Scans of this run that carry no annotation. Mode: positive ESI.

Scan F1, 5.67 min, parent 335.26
> 50 %: m/z 291.017 303.204
15–50 %: m/z 207.182 247.135 276.958 317.303
4–15 %: m/z 195.240 220.164 231.018 233.254 259.132 261.201 271.121 273.210 275.154 279.159 287.221 297.166 299.275 305.050 318.279
≤ 4 %: m/z 274.128

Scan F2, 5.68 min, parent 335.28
> 50 %: m/z 276.988 290.980 303.165
15–50 %: m/z 207.139 261.262 275.109 299.116 317.239
4–15 %: m/z 231.183 233.197 247.063 259.060 279.160 289.187 304.168 305.187 307.346 318.268
≤ 4 %: m/z 209.194 273.342 297.263

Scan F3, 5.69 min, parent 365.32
> 50 %: m/z 185.165 203.163 333.249 347.191
15–50 %: m/z 237.218 262.310 291.139 305.164 307.240 321.243
4–15 %: m/z 126.077 247.091 263.209 265.173 277.037 289.203 293.267 303.369 315.267 329.288 334.236 348.208

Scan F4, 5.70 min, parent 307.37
> 50 %: m/z 275.211 289.188
15–50 %: m/z 233.150 234.242 247.266 249.162 263.172 277.068
4–15 %: m/z 193.161 219.200 221.171 222.835 231.180 235.205 245.149 248.081 251.048 271.161 276.096 279.336 290.304 291.366

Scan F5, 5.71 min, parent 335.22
> 50 %: m/z 277.031 290.969 303.266
15–50 %: m/z 207.104 275.169 299.164 317.261
4–15 %: m/z 193.099 247.249 260.874 263.171 279.135 289.233 304.310 305.273 307.304 318.229
≤ 4 %: m/z 233.111 272.800

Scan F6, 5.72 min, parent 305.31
> 50 %: m/z 273.200 287.242
15–50 %: m/z 217.097 236.973 245.242 247.160 261.197 277.298
4–15 %: m/z 189.204 215.184 231.067 233.126 249.079 257.046 259.209 262.233 267.018 269.181 274.085 275.123 288.166
≤ 4 %: m/z 208.869

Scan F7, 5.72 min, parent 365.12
> 50 %: m/z 203.135 333.196 347.206
15–50 %: m/z 185.073 237.256 262.249 305.215 307.384 321.249
4–15 %: m/z 249.223 263.221 277.236 291.167 301.010 303.132 319.255 327.204 329.224 335.271 337.224 346.339
≤ 4 %: m/z 209.226

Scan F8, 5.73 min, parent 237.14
> 50 %: m/z 192.986 205.163 219.235
15–50 %: m/z 176.960 179.041
4–15 %: m/z 80.929 82.986 129.100 136.965 149.161 162.926 181.024 182.935 194.020 207.128
≤ 4 %: m/z 164.956 169.093 201.114

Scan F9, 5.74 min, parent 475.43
> 50 %: m/z 443.283 457.320
15–50 %: m/z 347.327 362.405 431.341 439.283 444.375 458.367 475.434
4–15 %: m/z 359.172 363.305 371.278 373.271 387.212 399.348 401.144 411.258 413.231 415.316 430.725 432.108 445.304

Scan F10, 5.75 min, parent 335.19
> 50 %: m/z 277.044 290.996 303.118
15–50 %: m/z 207.085 261.066 275.253 317.310
4–15 %: m/z 162.968 233.183 235.273 247.169 249.270 263.174 273.116 292.336 297.263 299.156 307.178 318.283

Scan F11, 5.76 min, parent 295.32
> 50 %: m/z 263.216 277.210
15–50 %: m/z 221.233 235.187 237.257
4–15 %: m/z 165.144 167.049 179.043 181.136 193.122 207.220 209.208 223.267 233.208 251.136 252.234 253.170 259.200 264.104 265.194 278.153 285.835

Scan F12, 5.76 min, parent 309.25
> 50 %: m/z 277.192
15–50 %: m/z 249.211 265.224 291.258
4–15 %: m/z 221.178 235.251 251.206 273.184
≤ 4 %: m/z 279.246 281.168

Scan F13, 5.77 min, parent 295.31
> 50 %: m/z 235.024 263.159
15–50 %: m/z 207.204 221.256 237.159 251.127 259.258 277.349
4–15 %: m/z 179.134 193.217 209.218 219.177 236.001 249.060 257.172 264.239
≤ 4 %: m/z 110.950 165.040 223.073 239.252

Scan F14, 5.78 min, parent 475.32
> 50 %: m/z 443.291 457.347
15–50 %: m/z 347.289 362.396 415.323 431.186 444.383 458.355
4–15 %: m/z 249.207 371.186 373.355 387.376 399.208 401.314 413.339 416.321 417.151 429.197 436.926 439.364 445.360 447.187

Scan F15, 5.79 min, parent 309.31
> 50 %: m/z 277.117
15–50 %: m/z 249.269 265.151 291.178
4–15 %: m/z 221.222 235.157 245.218 251.125 273.091 278.074
≤ 4 %: m/z 207.172 292.265

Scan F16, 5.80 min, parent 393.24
> 50 %: m/z 361.298
15–50 %: m/z 333.211 335.277 349.250 357.213 375.304
4–15 %: m/z 237.247 265.233 279.143 290.261 291.350 293.173 305.257 306.084 307.165 317.219 319.300 329.349 331.369 347.340 363.313 376.336

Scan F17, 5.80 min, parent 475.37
> 50 %: m/z 443.209 457.358
15–50 %: m/z 347.289 362.411 415.372 416.890 431.222 439.305 458.310
4–15 %: m/z 249.305 355.369 359.318 363.378 373.263 387.212 399.254 401.312 413.475 432.396 437.425 444.184 447.386

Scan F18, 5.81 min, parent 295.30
> 50 %: m/z 263.193 277.230
15–50 %: m/z 193.125 207.141 235.223 237.173 251.091 259.091
4–15 %: m/z 167.123 169.056 178.176 191.131 219.173 221.170 223.093 236.140 246.158 257.126 264.235 265.093 278.150
≤ 4 %: m/z 171.106

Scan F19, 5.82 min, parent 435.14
> 50 %: m/z 307.370 403.235 417.382
15–50 %: m/z 391.169
4–15 %: m/z 222.969 293.292 319.252 333.281 347.253 359.271 361.224 373.352 374.674 375.445 377.164 397.333 399.252 402.315 416.715
≤ 4 %: m/z 305.293 335.176 418.658

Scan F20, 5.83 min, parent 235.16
> 50 %: m/z 80.957 191.102 203.190 217.028
15–50 %: m/z 161.195 175.092 199.097
4–15 %: m/z 124.967 128.860 136.994 143.158 150.014 150.997 162.036 167.032 172.857 177.193 178.995 189.079 220.178 221.025
≤ 4 %: m/z 163.191

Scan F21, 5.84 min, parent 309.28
> 50 %: m/z 277.197
15–50 %: m/z 249.254 265.224 291.221
4–15 %: m/z 207.090 221.192 233.242 235.221 251.140 273.031
≤ 4 %: m/z 179.200 253.114 279.239

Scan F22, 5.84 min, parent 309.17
> 50 %: m/z 277.197
15–50 %: m/z 249.278 265.241 291.175
4–15 %: m/z 221.112 233.154 235.196 237.214 245.221 251.052 273.070
≤ 4 %: m/z 181.139 207.191 253.294 279.278

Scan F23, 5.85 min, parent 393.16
> 50 %: m/z 349.151 361.140 375.132
15–50 %: m/z 265.131 333.216 334.913
4–15 %: m/z 247.091 275.165 277.024 279.212 280.966 289.301 291.226 305.260 317.098 319.278 321.354 331.268 357.212 363.255
≤ 4 %: m/z 181.089 346.396

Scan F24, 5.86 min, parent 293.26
> 50 %: m/z 261.248
15–50 %: m/z 233.044 235.064 249.034 275.273
4–15 %: m/z 149.096 163.191 165.192 191.140 209.107 211.046 217.169 219.264 223.268 231.060 251.022 255.107 257.224 265.209 276.275
≤ 4 %: m/z 213.086 229.204

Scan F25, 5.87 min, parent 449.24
> 50 %: m/z 235.059 236.970 417.233 431.254
15–50 %: m/z 321.275 389.178 405.352
4–15 %: m/z 294.315 317.360 319.203 333.294 335.293 347.345 359.379 361.415 373.095 375.286 387.353 391.176 404.711 411.365 413.352

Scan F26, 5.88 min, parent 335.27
> 50 %: m/z 276.960 291.062 303.218
15–50 %: m/z 207.179 247.163 317.280
4–15 %: m/z 260.229 273.270 275.121 279.136 297.189 299.280 304.329 304.981 318.195
≤ 4 %: m/z 191.167 208.108 289.149 307.293

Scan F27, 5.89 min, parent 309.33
> 50 %: m/z 277.194
15–50 %: m/z 249.184 265.170 291.146
4–15 %: m/z 221.246 235.140 251.205 273.111 278.247 279.206 281.266 292.198
≤ 4 %: m/z 207.099 233.160 237.118 247.075 253.131

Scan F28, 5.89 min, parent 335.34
> 50 %: m/z 291.099 303.252
15–50 %: m/z 207.189 277.006 317.283
4–15 %: m/z 233.191 247.132 259.150 261.275 263.278 273.168 275.229 279.145 289.228 297.298 299.250 305.318 318.276
≤ 4 %: m/z 222.945 235.075 304.361

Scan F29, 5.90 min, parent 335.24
> 50 %: m/z 276.978 291.100 303.224
15–50 %: m/z 207.190 275.177 299.216 317.181
4–15 %: m/z 217.243 219.004 233.117 247.146 248.962 261.193 273.247 279.320 297.313 304.274 305.179 307.211
≤ 4 %: m/z 263.205 289.117 300.303

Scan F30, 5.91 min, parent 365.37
> 50 %: m/z 185.000 203.094 307.178 333.190 347.254
15–50 %: m/z 237.118 262.252 305.243 321.152 348.250
4–15 %: m/z 125.968 217.178 223.257 251.132 263.114 275.184 277.260 291.251 303.174 329.253 334.256 335.288

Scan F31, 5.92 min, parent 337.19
> 50 %: m/z 305.238
15–50 %: m/z 277.258 278.927 293.088 301.206 319.196
4–15 %: m/z 205.215 209.205 235.182 249.203 263.137 305.942 307.295
≤ 4 %: m/z 237.047 261.090 321.036

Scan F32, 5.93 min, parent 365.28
> 50 %: m/z 203.121 333.186 347.225
15–50 %: m/z 185.059 237.163 262.196 305.270 307.364 321.303 348.320
4–15 %: m/z 219.048 251.073 253.099 275.164 279.158 291.200 303.245 319.367 327.064 329.295 335.200 356.044

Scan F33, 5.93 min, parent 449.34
> 50 %: m/z 235.005 237.023 417.232 431.268
15–50 %: m/z 321.345 389.260 405.328
4–15 %: m/z 303.194 317.261 349.236 361.286 363.393 373.230 375.308 387.237 390.694 391.317 411.356 413.303 418.244 419.379 432.332

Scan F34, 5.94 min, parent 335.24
> 50 %: m/z 290.976 303.178
15–50 %: m/z 207.177 275.173 276.892 299.225 317.230
4–15 %: m/z 222.921 246.133 249.241 261.114 279.169 289.214 297.153 304.265 305.208
≤ 4 %: m/z 192.073 208.068 247.137 292.208 313.941 318.238

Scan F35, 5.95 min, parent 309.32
> 50 %: m/z 277.171
15–50 %: m/z 249.171 265.212 291.275
4–15 %: m/z 221.249 235.254 245.164 247.068 251.166 273.216 281.188
≤ 4 %: m/z 178.969 207.104 237.155 278.286

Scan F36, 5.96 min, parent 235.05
> 50 %: m/z 203.170 217.113
15–50 %: m/z 81.034 86.074 188.933 191.184
4–15 %: m/z 116.942 133.044 160.911 165.172 175.172 177.138 179.015 205.034 207.173 218.135 220.116
≤ 4 %: m/z 123.076 143.190 192.844

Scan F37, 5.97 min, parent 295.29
> 50 %: m/z 263.103
15–50 %: m/z 207.238 221.244 235.111 237.068 259.152 277.255
4–15 %: m/z 165.059 167.148 223.123 251.213 257.151 264.274 278.223
≤ 4 %: m/z 181.079 193.173 209.232 252.266 285.885

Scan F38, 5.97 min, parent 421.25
> 50 %: m/z 389.253 403.264
15–50 %: m/z 293.286 321.232 359.204 361.248 377.386
4–15 %: m/z 277.206 291.253 305.159 319.195 331.264 333.276 345.163 347.373 362.252 363.198 375.316 376.745 385.315 390.255 391.303

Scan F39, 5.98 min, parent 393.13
> 50 %: m/z 361.341 375.232
15–50 %: m/z 265.112 333.166 335.140 349.289 357.199
4–15 %: m/z 235.200 289.263 304.139 305.205 307.206 319.386 321.356 331.333 348.354 362.296 363.073 374.356
≤ 4 %: m/z 263.059 337.385 346.105

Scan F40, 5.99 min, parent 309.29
> 50 %: m/z 277.172
15–50 %: m/z 249.146 265.118 291.156
4–15 %: m/z 207.162 221.181 235.210 245.051 251.066 273.190 281.188 292.271
≤ 4 %: m/z 155.190 193.152 236.179 237.227 278.345

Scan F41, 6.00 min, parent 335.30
> 50 %: m/z 276.896 291.008 303.171
15–50 %: m/z 207.144 275.116 317.183 318.190
4–15 %: m/z 193.171 209.173 247.241 261.279 263.266 279.212 288.944 292.249 299.134 304.268 305.332 307.331
≤ 4 %: m/z 139.151 273.344 297.210

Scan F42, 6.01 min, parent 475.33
> 50 %: m/z 443.282 457.364
15–50 %: m/z 347.310 362.327 431.309 458.459
4–15 %: m/z 249.218 263.224 363.390 399.266 401.333 413.245 415.298 417.222 437.137 439.230
≤ 4 %: m/z 344.688 373.395 430.279 444.134 445.408 447.221

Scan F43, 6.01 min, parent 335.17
> 50 %: m/z 290.949 303.189
15–50 %: m/z 207.151 276.986 317.259
4–15 %: m/z 247.077 261.146 263.003 273.018 275.213 299.150 305.351
≤ 4 %: m/z 233.099 274.302 307.379

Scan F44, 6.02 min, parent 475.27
> 50 %: m/z 443.271 457.325
15–50 %: m/z 347.297 362.336 431.317 458.449
4–15 %: m/z 249.204 329.226 371.035 399.112 401.310 413.197 415.170 416.320 417.228 430.668 439.340 444.409 445.221 447.475 459.384
≤ 4 %: m/z 411.301

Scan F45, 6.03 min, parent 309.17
> 50 %: m/z 277.151
15–50 %: m/z 249.223 265.164 291.224
4–15 %: m/z 221.161 233.204 235.242 245.282 251.190 273.260
≤ 4 %: m/z 281.224

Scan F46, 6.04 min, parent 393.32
> 50 %: m/z 361.259 375.268
15–50 %: m/z 265.274 290.314 333.242 335.219 349.189
4–15 %: m/z 266.229 277.124 279.337 281.175 291.229 305.191 317.194 319.207 331.307 337.244 343.233 355.281 357.270 363.399 365.226

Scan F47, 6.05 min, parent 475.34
> 50 %: m/z 443.250 457.368
15–50 %: m/z 347.362 362.442 431.172 458.424
4–15 %: m/z 249.193 329.205 344.365 345.254 385.376 399.247 401.328 413.398 415.261 416.427 417.175 425.439 432.284 439.286 444.252 445.488

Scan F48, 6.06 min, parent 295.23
> 50 %: m/z 237.126 263.175 277.220
15–50 %: m/z 207.167 221.213 235.025 251.169 259.250
4–15 %: m/z 151.165 167.066 169.084 179.150 181.127 193.044 222.965 233.254 238.205 253.218 257.049 267.127
≤ 4 %: m/z 239.256 264.273

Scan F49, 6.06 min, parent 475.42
> 50 %: m/z 443.254 457.314
15–50 %: m/z 347.204 362.348 413.243 431.222 439.351 458.232 475.423
4–15 %: m/z 249.173 385.200 399.295 401.221 415.285 416.681 417.371 432.226 437.249 440.444 444.322 445.283 447.305

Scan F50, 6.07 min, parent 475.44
> 50 %: m/z 431.191 443.248 457.311
15–50 %: m/z 347.364 362.317 439.164 444.335 458.366
4–15 %: m/z 249.175 348.391 361.402 372.259 387.350 399.251 400.375 401.348 413.344 415.173 416.433 417.356 432.358 447.336

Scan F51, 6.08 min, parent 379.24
> 50 %: m/z 347.244 361.216
15–50 %: m/z 164.917 291.249 319.258 335.188 343.274
4–15 %: m/z 219.229 265.261 277.162 279.073 293.360 303.377 305.217 315.148 317.205 321.135 341.202 346.395 351.283 362.285
≤ 4 %: m/z 349.241

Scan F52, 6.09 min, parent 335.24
> 50 %: m/z 276.943 291.006 303.252
15–50 %: m/z 207.163 317.285
4–15 %: m/z 233.246 235.137 245.274 247.134 249.092 259.080 261.150 273.235 297.303 299.173 305.339 307.282
≤ 4 %: m/z 243.232 288.824 292.277

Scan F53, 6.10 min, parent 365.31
> 50 %: m/z 185.038 203.147 333.268 347.268
15–50 %: m/z 237.211 262.187 291.175 305.166 307.289 321.211 329.199 348.339
4–15 %: m/z 223.170 247.298 263.293 275.182 277.153 289.301 306.145 327.127 335.251 337.210

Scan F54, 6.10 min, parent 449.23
> 50 %: m/z 234.961 236.987 417.189 431.223
15–50 %: m/z 321.276 389.301 405.243
4–15 %: m/z 275.073 331.154 333.363 337.342 345.222 347.384 361.125 373.044 375.312 385.140 387.333 391.095 411.435 413.342 419.204

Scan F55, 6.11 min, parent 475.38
> 50 %: m/z 443.236 457.295
15–50 %: m/z 347.241 362.321 431.362 439.266 444.298 458.417
4–15 %: m/z 249.172 387.462 399.285 401.297 402.335 413.328 414.411 415.289 416.369 417.353 432.363 437.275 440.339 445.501

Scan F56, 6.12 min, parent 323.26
> 50 %: m/z 291.274
15–50 %: m/z 195.166 235.122 249.203 251.153 263.177 265.225 279.187 287.195 305.302
4–15 %: m/z 207.064 221.142 259.194 261.140 285.195 292.216 293.023 306.236
≤ 4 %: m/z 179.209 267.099 277.084 289.312

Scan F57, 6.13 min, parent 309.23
> 50 %: m/z 277.210
15–50 %: m/z 249.112 265.173 291.124
4–15 %: m/z 205.103 221.223 235.137 251.050 273.152 281.283
≤ 4 %: m/z 225.280 233.206 267.225

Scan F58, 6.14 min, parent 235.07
> 50 %: m/z 80.946 217.157
15–50 %: m/z 175.098 177.195 179.097 190.956 202.966
4–15 %: m/z 105.105 159.183 161.167 166.974 170.975 202.159 216.066 218.136
≤ 4 %: m/z 108.149 155.118

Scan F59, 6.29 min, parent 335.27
> 50 %: m/z 276.988 291.065 303.231
15–50 %: m/z 207.223 317.314
4–15 %: m/z 247.201 259.223 261.258 263.280 273.232 275.264 289.247 299.190 305.274 318.246
≤ 4 %: m/z 269.271 279.212 307.291 320.355

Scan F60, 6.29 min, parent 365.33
> 50 %: m/z 185.149 203.068 333.217
15–50 %: m/z 237.101 262.262 305.174 307.349 347.202
4–15 %: m/z 126.092 204.149 247.145 275.145 277.175 289.117 291.292 293.298 303.359 321.254 329.119 329.809 334.289 348.240

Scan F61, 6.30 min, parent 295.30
> 50 %: m/z 263.148 277.243
15–50 %: m/z 207.188 221.269 235.116 237.168
4–15 %: m/z 167.049 179.002 193.102 196.823 208.152 209.142 223.171 236.240 252.202 259.130 264.289 265.251 267.270 278.169
≤ 4 %: m/z 181.106 233.274

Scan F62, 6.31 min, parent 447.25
> 50 %: m/z 234.931 415.165
15–50 %: m/z 403.203 411.425 429.275
4–15 %: m/z 319.325 345.327 359.340 371.192 373.254 385.254 387.310 388.442 389.156 417.309 431.295
≤ 4 %: m/z 300.992 313.033 416.348

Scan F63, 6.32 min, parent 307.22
> 50 %: m/z 275.137 289.266
15–50 %: m/z 233.151 249.219 263.168
4–15 %: m/z 219.181 221.243 231.039 235.217 239.087 247.113 251.114 257.158 261.241 271.317 277.084 279.298 290.176
≤ 4 %: m/z 134.951 199.238 205.079 265.232

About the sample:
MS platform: LTQ XL
Run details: method: LTQ XL; run type: blank
Dataset: SIO Pierwater Marine DOM extract by PPL Resin
Tags: Marine DOM
